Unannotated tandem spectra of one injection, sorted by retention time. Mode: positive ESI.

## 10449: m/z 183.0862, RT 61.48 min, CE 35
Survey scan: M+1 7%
69.0059 | 4
111.0632 | 3
128.9383 | 10
141.9290 | 14
146.9695 | 57
164.9843 | 100

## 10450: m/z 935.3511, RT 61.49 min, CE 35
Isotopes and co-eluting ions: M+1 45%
271.0287 | 35
313.0563 | 3
433.1454 | 6
519.0579 | 100
669.4540 | 7
687.2734 | 6
916.6624 | 3
917.3896 | 14

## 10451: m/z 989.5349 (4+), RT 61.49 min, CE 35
620.5122 | 5
745.0741 | 8
774.6545 | 16
775.5828 | 11
804.1388 | 12
859.4735 | 21
860.2792 | 22
905.2227 | 41
906.0085 | 22
908.7711 | 13
909.6987 | 42
910.4398 | 16
945.3223 | 5
971.0964 | 8
1067.4989 | 43
1068.2576 | 100
1069.1941 | 40
1070.4919 | 6
1116.9102 | 19
1117.7732 | 58
1118.8965 | 28
1173.5332 | 9
1174.4551 | 29
1175.2229 | 6
1202.4094 | 59
1203.3270 | 59
1204.2830 | 10
1221.6987 | 7
1222.5614 | 5
1238.3439 | 10
1239.6899 | 8
1240.6628 | 9
1252.1692 | 10
1356.5765 | 6
1357.4490 | 26
1358.3915 | 14

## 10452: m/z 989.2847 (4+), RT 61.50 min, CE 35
619.8467 | 7
725.0945 | 7
726.4731 | 7
774.4211 | 14
775.4454 | 7
802.7064 | 8
803.3755 | 9
804.1270 | 9
859.5352 | 28
860.5453 | 19
905.0676 | 67
906.0330 | 9
909.0289 | 37
909.8848 | 24
945.3545 | 9
1028.5330 | 6
1067.0310 | 15
1067.6536 | 40
1068.4883 | 100
1070.4806 | 7
1117.3000 | 58
1117.9988 | 22
1118.6492 | 15
1141.7006 | 9
1173.6130 | 16
1174.3567 | 22
1175.0623 | 9
1201.7732 | 26
1202.5615 | 48
1203.4113 | 53
1238.5886 | 19
1240.5585 | 16
1252.1228 | 7
1356.4667 | 12
1357.2321 | 25
1358.2156 | 18

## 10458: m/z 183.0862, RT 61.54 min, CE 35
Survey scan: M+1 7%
68.8784 | 4
98.9599 | 3
110.9784 | 3
128.9629 | 11
141.9690 | 14
147.0062 | 64
164.9756 | 100

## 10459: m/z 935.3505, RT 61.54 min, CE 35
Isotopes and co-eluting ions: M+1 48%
271.1625 | 50
433.0979 | 6
519.1661 | 100
669.3599 | 10
687.2962 | 6
917.3048 | 20

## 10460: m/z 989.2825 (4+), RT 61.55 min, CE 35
620.2639 | 7
659.3662 | 6
745.2843 | 6
774.2683 | 22
775.3853 | 23
826.4235 | 8
859.6449 | 25
860.4780 | 14
904.6470 | 20
905.3628 | 59
906.0726 | 7
909.0302 | 54
910.2384 | 28
937.8099 | 7
945.0027 | 14
1067.0933 | 20
1067.9114 | 100
1068.8104 | 57
1069.7842 | 8
1116.7139 | 10
1117.6729 | 72
1118.6243 | 16
1139.5022 | 7
1173.5685 | 28
1174.7495 | 11
1202.0688 | 51
1202.8173 | 69
1203.5834 | 12
1204.4368 | 6
1220.5933 | 8
1238.4672 | 16
1239.5210 | 10
1240.5583 | 14
1252.1685 | 8
1356.8239 | 34
1357.7302 | 28

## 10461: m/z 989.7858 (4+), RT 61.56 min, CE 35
620.7368 | 10
725.2543 | 7
726.2703 | 8
774.2340 | 12
775.1105 | 16
803.1111 | 12
803.9232 | 17
859.4822 | 6
860.4518 | 28
903.1202 | 8
905.5800 | 70
906.4283 | 14
908.7413 | 14
909.7249 | 51
910.3818 | 26
938.4896 | 15
971.1838 | 7
1068.2727 | 100
1069.2778 | 65
1071.0808 | 8
1117.4283 | 24
1118.3428 | 82
1119.1431 | 14
1141.0748 | 6
1174.3601 | 21
1175.3152 | 20
1202.6639 | 62
1203.5054 | 54
1204.1927 | 18
1221.6260 | 6
1238.4163 | 8
1239.6337 | 9
1240.5140 | 17
1357.2069 | 14
1357.8304 | 35
1358.4652 | 18

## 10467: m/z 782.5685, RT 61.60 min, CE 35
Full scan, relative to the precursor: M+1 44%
229.1794 | 9
259.2035 | 12
264.0888 | 14
269.1188 | 8
272.0508 | 22
283.8582 | 15
329.2893 | 14
401.9278 | 9
423.1812 | 12
480.0779 | 11
498.4324 | 13
502.3411 | 81
503.3638 | 17
516.7009 | 12
520.3616 | 58
521.9689 | 9
531.3320 | 9
534.2693 | 7
567.3928 | 96
594.5842 | 22
620.3306 | 35
654.8831 | 9
661.5303 | 14
678.3824 | 15
693.4124 | 8
701.7103 | 48
704.4018 | 14
706.3326 | 28
711.3492 | 8
720.3105 | 8
729.1037 | 87
738.3249 | 36
739.3440 | 15
749.9517 | 19
764.2339 | 100
765.5733 | 9

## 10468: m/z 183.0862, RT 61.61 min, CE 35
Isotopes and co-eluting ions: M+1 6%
68.9385 | 4
98.9982 | 3
129.0082 | 11
141.8543 | 14
146.9663 | 55
164.9357 | 100

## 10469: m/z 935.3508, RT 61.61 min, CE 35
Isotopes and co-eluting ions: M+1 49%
271.1553 | 57
313.0546 | 4
433.0806 | 6
519.0750 | 100
669.3902 | 10
687.2545 | 11
916.8134 | 6
917.4203 | 11

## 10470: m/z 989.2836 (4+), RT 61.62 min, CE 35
620.0287 | 9
774.2206 | 9
775.3019 | 28
794.1696 | 6
803.2260 | 10
803.9143 | 9
826.3903 | 8
859.4429 | 14
860.4796 | 19
905.0410 | 51
905.9072 | 23
908.8616 | 35
909.8286 | 37
945.2428 | 18
971.3109 | 12
1026.4503 | 8
1067.3542 | 43
1068.2682 | 100
1069.0315 | 27
1070.2427 | 6
1116.7365 | 24
1117.8047 | 79
1118.6666 | 16
1173.0643 | 11
1174.2970 | 38
1175.3403 | 6
1201.8025 | 17
1202.7672 | 83
1203.7572 | 14
1221.7966 | 6
1238.5244 | 14
1239.6246 | 14
1240.5076 | 19
1356.4001 | 8
1357.2511 | 29
1358.0894 | 23

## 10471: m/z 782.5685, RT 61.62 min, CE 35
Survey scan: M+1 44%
263.2084 | 6
271.0283 | 100
313.1362 | 5
353.1393 | 7
361.1743 | 6
403.2362 | 15
417.7437 | 11
445.1455 | 5
456.2343 | 4
475.2971 | 6
502.5478 | 4
503.4947 | 9
507.2223 | 4
517.2306 | 6
519.1068 | 100
520.2578 | 18
535.1505 | 14
543.5251 | 4
550.5533 | 7
607.0220 | 15
624.5167 | 4
636.8065 | 13
641.7796 | 6
642.8240 | 4
649.0826 | 13
651.1411 | 80
694.5147 | 5
697.0353 | 8
701.9837 | 13
725.7664 | 9
737.5688 | 5
738.4450 | 6
739.2020 | 5
747.4327 | 8
761.4813 | 9
765.3300 | 25

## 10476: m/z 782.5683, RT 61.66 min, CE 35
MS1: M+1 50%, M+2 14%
271.1185 | 42
293.2493 | 4
367.2440 | 5
403.1458 | 16
433.0834 | 7
503.4948 | 12
519.1412 | 100
523.7210 | 9
535.3667 | 9
619.1147 | 4
621.1895 | 6
633.0619 | 7
640.5278 | 6
642.3730 | 6
651.2139 | 73
654.0598 | 4
659.0185 | 3
662.8323 | 3
664.4505 | 3
691.9175 | 4
735.1083 | 4
737.3642 | 12
739.1856 | 5
747.2723 | 3
750.7173 | 9
765.3937 | 30
768.3802 | 3

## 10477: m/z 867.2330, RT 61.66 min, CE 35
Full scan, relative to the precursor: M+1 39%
380.2273 | 9
497.4072 | 18
517.2257 | 19
529.2034 | 20
555.3875 | 8
583.3315 | 11
597.0282 | 7
612.3720 | 13
615.6688 | 9
659.5018 | 11
703.8274 | 15
704.7658 | 100
705.5866 | 35
732.5971 | 11
741.3582 | 9
761.2504 | 13
792.5718 | 5
795.1093 | 7
808.7418 | 9
813.7402 | 5
817.3914 | 8
821.3934 | 10
841.0281 | 10
849.1566 | 45

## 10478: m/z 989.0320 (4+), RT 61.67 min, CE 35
619.9863 | 8
725.2825 | 13
743.2031 | 8
774.5627 | 23
775.5089 | 8
803.5640 | 10
808.3352 | 8
826.3604 | 11
859.1515 | 7
860.1583 | 31
904.6824 | 11
905.4257 | 48
906.2897 | 6
909.0109 | 59
909.9462 | 30
938.2386 | 8
970.3147 | 12
1026.2627 | 10
1067.0382 | 62
1068.2009 | 100
1069.4556 | 12
1116.6194 | 63
1117.7864 | 96
1118.7717 | 8
1122.3506 | 7
1139.4614 | 6
1174.4912 | 19
1201.7690 | 25
1202.4824 | 89
1203.3206 | 41
1220.3438 | 7
1238.4155 | 26
1239.4979 | 15
1356.6384 | 34
1357.5938 | 42
1358.3641 | 11

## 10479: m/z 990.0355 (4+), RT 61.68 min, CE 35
774.9712 | 35
776.0425 | 19
803.0745 | 12
804.0728 | 19
859.2404 | 15
860.2211 | 37
860.8226 | 25
905.5023 | 69
906.3350 | 74
909.3685 | 42
910.1940 | 47
911.0426 | 17
945.2899 | 11
1067.3441 | 11
1068.3182 | 80
1069.0812 | 93
1069.7800 | 65
1070.7615 | 13
1071.4799 | 14
1117.8381 | 77
1118.7253 | 97
1119.7567 | 31
1174.2421 | 26
1175.0964 | 29
1202.8379 | 100
1203.6025 | 78
1204.2167 | 49
1204.8842 | 22
1222.4669 | 12
1238.5741 | 13
1239.5396 | 15
1240.6116 | 23
1241.5361 | 17
1357.3387 | 18
1358.2538 | 99
1359.2013 | 28

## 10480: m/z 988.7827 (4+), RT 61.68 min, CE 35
496.4420 | 6
570.0881 | 10
604.0314 | 9
774.4440 | 17
788.6078 | 10
794.4376 | 10
802.8773 | 11
825.3110 | 8
826.4613 | 19
859.6133 | 21
860.3494 | 16
905.0126 | 100
908.8811 | 28
909.8060 | 25
927.2153 | 8
945.2339 | 8
969.7927 | 13
970.4727 | 25
1067.3030 | 54
1068.2012 | 56
1070.1080 | 10
1116.7563 | 25
1117.4473 | 37
1139.0952 | 7
1173.3285 | 11
1174.2517 | 17
1201.6992 | 50
1202.5051 | 62
1203.2771 | 9
1220.4137 | 16
1221.6990 | 19
1238.2029 | 12
1238.8418 | 8
1239.5776 | 12
1240.8398 | 10
1356.8368 | 70

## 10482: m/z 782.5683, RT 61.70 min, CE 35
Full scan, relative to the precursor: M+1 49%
271.1716 | 100
293.0284 | 8
386.3026 | 5
391.4685 | 9
403.3124 | 6
459.3160 | 7
477.4990 | 4
489.3549 | 8
503.2944 | 14
509.3162 | 12
519.1425 | 49
521.5190 | 7
529.2916 | 7
535.3061 | 22
560.9086 | 5
597.0283 | 6
600.5247 | 5
632.4112 | 4
636.4341 | 7
645.0227 | 7
649.2556 | 5
651.0273 | 67
655.6704 | 4
658.5434 | 7
685.1758 | 9
693.6063 | 4
697.0656 | 7
701.9677 | 5
703.0721 | 12
729.2438 | 7
737.0611 | 8
739.3367 | 4
747.3611 | 6
751.3348 | 9
764.7454 | 8
765.5165 | 21

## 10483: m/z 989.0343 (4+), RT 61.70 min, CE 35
725.1893 | 9
774.2655 | 21
774.9961 | 8
803.0637 | 14
803.9423 | 13
826.3477 | 16
859.3204 | 16
860.2878 | 20
904.8400 | 60
905.4767 | 41
906.3405 | 9
908.8750 | 46
909.6815 | 41
910.3525 | 12
945.1079 | 12
970.1731 | 19
971.3236 | 15
975.8566 | 9
1067.2660 | 90
1068.1957 | 100
1069.0365 | 22
1117.0466 | 54
1117.8650 | 46
1139.5077 | 11
1173.2474 | 13
1174.3694 | 21
1201.8904 | 47
1202.7377 | 95
1220.4070 | 11
1238.3750 | 16
1239.5106 | 20
1240.4436 | 10
1251.3844 | 11
1356.1798 | 17
1356.9500 | 17
1357.6417 | 29

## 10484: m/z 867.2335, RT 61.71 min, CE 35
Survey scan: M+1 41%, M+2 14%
271.1853 | 34
320.8027 | 14
380.1544 | 26
443.4411 | 19
502.5662 | 43
581.0237 | 33
638.4428 | 23
691.3177 | 100
704.6651 | 50
728.6070 | 38
757.3787 | 20
769.4097 | 15
808.9641 | 19
820.7084 | 26
821.4526 | 26
823.2003 | 51
831.6157 | 23
849.4506 | 68

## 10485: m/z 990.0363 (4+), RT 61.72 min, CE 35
726.6499 | 4
774.7892 | 9
775.6857 | 17
802.6910 | 5
804.0350 | 23
805.3965 | 9
860.1635 | 19
861.0334 | 16
905.2345 | 18
905.9304 | 61
906.7410 | 10
908.7153 | 9
909.6036 | 32
910.3359 | 20
911.1560 | 8
975.7540 | 7
1067.7537 | 20
1068.7324 | 100
1069.7117 | 44
1070.8938 | 18
1117.9659 | 56
1118.9080 | 53
1141.3806 | 5
1174.5449 | 13
1175.4424 | 24
1176.2683 | 5
1202.7042 | 21
1203.5590 | 62
1204.3458 | 28
1222.4965 | 11
1239.3947 | 11
1240.5400 | 18
1241.5039 | 10
1357.2714 | 9
1358.3475 | 35
1359.4847 | 7

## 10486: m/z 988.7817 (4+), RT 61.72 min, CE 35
725.0820 | 9
737.7953 | 8
743.2084 | 12
774.6377 | 12
802.8790 | 35
826.1519 | 16
858.3844 | 9
859.6333 | 52
860.4779 | 13
861.1721 | 14
903.0752 | 9
904.9348 | 96
908.9537 | 42
909.7959 | 19
938.4886 | 12
970.0684 | 19
993.7268 | 8
1026.1757 | 13
1067.1801 | 100
1067.8838 | 68
1068.5652 | 16
1116.7957 | 83
1117.6466 | 64
1118.6499 | 16
1173.1594 | 10
1173.9216 | 24
1174.6610 | 10
1201.8053 | 81
1202.6885 | 46
1221.5687 | 10
1238.6643 | 14
1252.4321 | 12
1356.1742 | 26
1357.1016 | 53
1406.9642 | 8
1449.7809 | 10

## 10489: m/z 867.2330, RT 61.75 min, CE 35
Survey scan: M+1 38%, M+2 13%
320.9215 | 11
330.3374 | 14
438.3447 | 8
449.3943 | 7
459.3221 | 7
483.2257 | 28
502.4993 | 46
503.4498 | 7
519.0610 | 9
521.2735 | 12
533.4021 | 8
582.4274 | 8
586.4114 | 18
600.1279 | 8
625.5475 | 6
653.0406 | 28
655.8077 | 11
686.5944 | 8
704.4435 | 66
705.2730 | 39
705.9371 | 11
709.3344 | 8
714.4499 | 21
743.9087 | 8
786.4474 | 12
801.2825 | 18
802.9821 | 13
809.6108 | 9
820.0568 | 35
821.0820 | 10
835.1161 | 9
848.7031 | 30
849.4343 | 18
853.1492 | 100

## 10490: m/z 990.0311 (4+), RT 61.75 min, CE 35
496.3875 | 8
620.8751 | 7
745.2919 | 7
774.6398 | 14
775.5006 | 26
802.8931 | 7
804.0526 | 18
859.2198 | 8
860.4067 | 48
861.4010 | 7
904.9620 | 10
905.8180 | 72
906.6321 | 20
908.7384 | 10
909.7827 | 60
910.5461 | 17
938.7980 | 7
1028.4591 | 7
1068.2119 | 100
1069.2327 | 86
1070.3191 | 19
1071.3083 | 12
1117.8699 | 63
1118.8285 | 49
1119.8740 | 15
1174.4330 | 21
1175.3411 | 24
1202.7339 | 74
1203.8311 | 81
1204.7625 | 13
1222.2819 | 11
1238.3406 | 8
1240.4814 | 18
1241.4211 | 11
1357.6489 | 29
1358.5448 | 32

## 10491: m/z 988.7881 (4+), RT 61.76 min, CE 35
570.2943 | 10
579.4797 | 7
589.5467 | 8
724.7858 | 7
725.4231 | 15
775.3186 | 9
803.0470 | 11
826.2991 | 30
859.2902 | 35
861.0486 | 8
884.6560 | 7
904.9005 | 60
905.6115 | 9
907.6887 | 13
908.9116 | 48
910.0277 | 23
970.2115 | 17
993.9556 | 10
1026.2971 | 13
1067.1409 | 86
1067.9357 | 100
1068.6763 | 19
1070.3176 | 9
1116.8684 | 79
1117.6787 | 57
1121.3660 | 12
1173.1064 | 19
1201.8904 | 80
1202.5820 | 35
1203.3169 | 15
1220.6492 | 20
1221.6898 | 8
1252.1886 | 12
1356.2955 | 27
1357.1223 | 33
1358.0084 | 11

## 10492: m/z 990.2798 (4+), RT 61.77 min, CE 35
725.8471 | 10
745.4766 | 7
775.6223 | 18
776.2662 | 7
804.3712 | 7
860.1312 | 24
860.8595 | 20
905.8307 | 46
906.4664 | 38
907.3184 | 6
909.2906 | 16
910.1797 | 28
911.1394 | 19
934.1392 | 6
939.4308 | 8
1068.4189 | 49
1069.5294 | 100
1070.9270 | 13
1071.7212 | 8
1117.8547 | 24
1118.6818 | 62
1119.4563 | 24
1174.7988 | 18
1175.5792 | 7
1176.3628 | 6
1202.6437 | 16
1203.4974 | 36
1204.2333 | 62
1205.4105 | 7
1222.4364 | 6
1239.9049 | 16
1240.8287 | 17
1241.5624 | 14
1253.4009 | 6
1357.8732 | 23
1358.9674 | 32

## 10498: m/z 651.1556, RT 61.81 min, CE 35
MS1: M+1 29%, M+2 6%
271.0545 | 100
433.0972 | 4
519.1183 | 60
565.0812 | 5

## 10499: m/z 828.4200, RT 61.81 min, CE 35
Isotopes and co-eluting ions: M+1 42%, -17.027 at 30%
255.0202 | 14
270.9729 | 24
279.2276 | 26
280.2067 | 13
324.9259 | 24
352.2276 | 10
453.4039 | 24
468.6959 | 7
469.4849 | 69
511.4836 | 12
542.4846 | 6
606.4800 | 28
614.1446 | 9
615.2661 | 93
616.5085 | 100
648.4415 | 16
722.5793 | 27
727.4261 | 8
738.6741 | 10
746.7945 | 8
752.8061 | 14
774.8627 | 26
782.6212 | 9
784.1115 | 14
792.9167 | 33
793.5186 | 26
803.3798 | 50
807.0605 | 9

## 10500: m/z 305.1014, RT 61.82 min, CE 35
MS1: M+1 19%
202.9860 | 100

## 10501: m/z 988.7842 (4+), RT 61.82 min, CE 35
481.2575 | 9
506.4649 | 6
571.2410 | 8
619.8255 | 6
774.4731 | 22
793.8069 | 6
802.9307 | 7
826.4598 | 16
835.3810 | 9
850.0708 | 14
859.2413 | 13
859.8759 | 16
904.5826 | 20
905.2643 | 26
908.7520 | 30
909.5680 | 16
910.7506 | 7
970.3037 | 14
993.4690 | 8
994.6007 | 9
1067.2273 | 67
1068.1687 | 47
1116.8677 | 65
1117.9636 | 31
1139.4792 | 18
1173.4727 | 20
1201.8704 | 100
1202.6659 | 56
1220.4575 | 12
1238.6492 | 24
1252.1829 | 10
1288.3439 | 7
1356.4052 | 31
1357.2094 | 40
1604.7074 | 11
1605.8008 | 6

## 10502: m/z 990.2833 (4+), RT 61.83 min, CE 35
775.2181 | 10
775.9177 | 13
803.4359 | 11
804.2587 | 7
805.1487 | 8
860.1853 | 28
861.0015 | 16
905.3290 | 10
906.1600 | 78
908.6588 | 6
909.6801 | 27
910.2804 | 28
911.0968 | 11
939.0248 | 13
1028.3981 | 8
1068.5496 | 58
1069.4609 | 100
1070.8246 | 15
1071.6777 | 11
1117.6897 | 20
1118.5671 | 67
1119.2982 | 44
1120.5636 | 7
1174.6725 | 21
1175.6414 | 7
1203.0304 | 32
1204.0107 | 67
1205.0176 | 7
1222.5186 | 8
1223.5625 | 6
1240.4902 | 22
1241.4545 | 14
1253.5342 | 9
1357.9611 | 20
1358.9443 | 22
1359.9706 | 9

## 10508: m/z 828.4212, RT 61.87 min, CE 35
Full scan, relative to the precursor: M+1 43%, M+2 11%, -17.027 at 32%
273.1737 | 8
299.3464 | 7
307.2515 | 16
325.0989 | 36
356.1773 | 17
376.8253 | 5
431.5095 | 11
433.3581 | 7
469.2831 | 100
484.9292 | 6
501.9557 | 6
519.2778 | 5
537.2590 | 5
539.1195 | 7
602.4879 | 8
615.3764 | 79
616.2892 | 37
617.4684 | 24
631.2149 | 20
633.9778 | 9
651.2110 | 7
665.6878 | 20
666.4827 | 20
681.1224 | 37
755.9860 | 15
774.2445 | 5
784.1990 | 9
793.3856 | 84
796.4503 | 33
809.2335 | 13
810.1563 | 5
811.0911 | 7

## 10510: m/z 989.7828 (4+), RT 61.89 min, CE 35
620.7089 | 9
774.6439 | 18
775.4635 | 21
803.9419 | 16
859.5297 | 16
860.6282 | 25
905.2966 | 50
906.1185 | 26
909.1310 | 39
909.9872 | 47
910.8533 | 6
1067.3732 | 8
1068.3129 | 100
1069.2122 | 88
1070.2266 | 16
1071.1567 | 14
1116.7184 | 7
1117.8798 | 87
1118.8273 | 41
1119.5701 | 10
1141.1724 | 8
1173.7335 | 14
1174.5598 | 11
1175.1650 | 27
1202.3302 | 36
1203.0635 | 44
1203.8297 | 65
1204.8879 | 7
1222.5415 | 6
1238.5226 | 13
1239.5204 | 8
1240.4673 | 24
1241.4402 | 8
1357.1847 | 23
1357.8265 | 18
1358.4783 | 33

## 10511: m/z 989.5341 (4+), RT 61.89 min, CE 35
620.5977 | 6
725.3866 | 6
774.4174 | 15
775.4354 | 16
803.1931 | 6
803.9081 | 6
859.4230 | 18
860.2158 | 16
860.9396 | 4
904.7856 | 7
905.6177 | 57
909.0897 | 19
909.8585 | 36
938.4797 | 5
1028.3115 | 4
1067.3320 | 21
1068.3796 | 100
1069.3262 | 26
1070.5126 | 14
1117.4395 | 38
1118.3701 | 43
1119.1522 | 9
1173.9154 | 18
1174.6965 | 9
1201.9830 | 10
1202.8737 | 63
1203.8096 | 28
1220.5219 | 4
1238.4691 | 19
1239.6362 | 8
1240.5347 | 14
1241.4836 | 6
1252.4351 | 9
1357.0437 | 14
1357.8729 | 25
1358.8318 | 7

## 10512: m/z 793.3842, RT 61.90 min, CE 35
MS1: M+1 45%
233.2152 | 13
251.2180 | 9
253.1796 | 8
256.9689 | 10
267.1156 | 9
275.1696 | 12
277.2527 | 8
283.3163 | 8
291.3619 | 11
299.2849 | 31
305.0416 | 13
307.2975 | 76
309.3176 | 10
323.2224 | 21
335.1895 | 16
337.3375 | 13
341.2736 | 29
343.2865 | 10
347.1430 | 20
349.3826 | 24
359.2043 | 30
361.2759 | 14
365.1348 | 16
377.1344 | 23
391.3190 | 42
397.1902 | 9
415.3005 | 71
433.3052 | 100
451.2779 | 99
469.3036 | 85
538.7614 | 15
539.3749 | 13
613.1446 | 13
631.3908 | 18
761.3118 | 8
775.1749 | 21

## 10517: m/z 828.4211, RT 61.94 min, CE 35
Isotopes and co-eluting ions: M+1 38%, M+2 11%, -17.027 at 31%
232.9556 | 14
270.9328 | 15
307.2429 | 33
325.1734 | 58
371.0145 | 6
397.2524 | 12
416.0167 | 5
422.2425 | 9
426.7603 | 5
455.0613 | 12
469.0735 | 41
469.6889 | 17
487.1691 | 46
549.0739 | 7
578.8609 | 7
583.6658 | 5
603.4240 | 9
615.3623 | 100
616.2934 | 52
617.4595 | 12
631.4075 | 26
636.3496 | 6
648.5705 | 15
665.6334 | 21
666.6302 | 8
681.2379 | 7
706.1934 | 5
710.1849 | 13
714.5671 | 6
740.2255 | 15
752.5378 | 6
780.5256 | 9
793.4565 | 31
796.4125 | 5
808.7486 | 46
810.4925 | 15

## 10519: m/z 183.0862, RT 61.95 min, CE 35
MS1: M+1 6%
68.9019 | 4
129.0321 | 10
141.9596 | 13
147.0237 | 56
164.9409 | 100

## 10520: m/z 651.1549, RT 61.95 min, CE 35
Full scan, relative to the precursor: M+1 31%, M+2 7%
271.0584 | 100
433.1030 | 5
519.1220 | 69
565.1031 | 5

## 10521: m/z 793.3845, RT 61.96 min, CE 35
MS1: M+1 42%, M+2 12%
233.1570 | 18
253.2581 | 6
257.2578 | 7
263.0536 | 11
265.3099 | 7
275.2312 | 13
287.3568 | 8
295.2697 | 15
305.3073 | 13
307.2259 | 70
309.3430 | 12
317.2804 | 7
323.0765 | 24
325.1770 | 22
341.1940 | 45
347.2998 | 8
349.3333 | 33
359.2258 | 18
361.4293 | 11
371.4325 | 7
377.1387 | 13
391.3659 | 35
395.3127 | 10
397.4062 | 19
403.1567 | 19
415.2800 | 55
433.4011 | 69
451.2706 | 100
469.2821 | 44
539.3121 | 9
613.1587 | 20
613.7719 | 8
631.1995 | 37
739.4882 | 7
747.0672 | 7
775.0536 | 31

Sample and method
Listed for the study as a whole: Petroselinum crispum, blank sample
Acquired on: LTQ-FT (Thermo Fisher Scientific)
Sample: treatment: greenhouse grown, 34S labeled; organism: Petroselinum crispum; cultivar: Paramount; tissue: shoot
Data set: LC-MS analysis of parsley
